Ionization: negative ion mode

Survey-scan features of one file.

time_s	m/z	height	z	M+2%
138	393.188	1.6e6	-	-
138	159.077	1.5e6	-	-
138	185.165	1.3e6	-	-
138	465.246	1.1e6	-	-
138	550.191	3.1e6	2	-
138	109.029	2.2e6	-	-
138	421.183	2.2e6	-	-
138	297.086	1.8e6	-	-
138	273.146	1.3e6	-	-
138	423.163	1.2e6	-	-
138	597.240	1.0e6	-	-
138	353.048	9.2e5	-	-
139	291.146	3.0e6	1	-
139	562.236	2.2e6	1	-
139	589.247	1.3e6	-	-
139	644.151	1.0e6	-	-
140	485.219	1.8e6	1	-
140	502.232	1.6e6	-	-
140	383.059	4.7e6	1	-
140	217.119	4.5e6	1	-
140	446.168	3.3e6	-	-
140	622.215	2.5e6	1	-
140	767.335	1.9e6	-	-
140	344.146	1.6e6	-	-
140	624.173	1.5e6	-	-
140	398.120	1.2e6	-	-
140	717.213	1.0e6	-	-
141	678.277	2.0e6	-	-
141	513.231	2.0e6	-	-
141	343.198	8.6e5	-	-
141	680.235	8.3e5	-	-
141	452.251	1.5e6	-	-
141	742.363	1.4e6	1	-
141	422.177	1.0e6	-	-
141	829.267	9.3e5	-	-
142	415.183	4.8e6	1	-
142	637.257	2.9e6	1	-
142	378.178	2.6e6	-	-
142	236.093	2.6e6	-	-
142	168.981	1.5e6	-	-
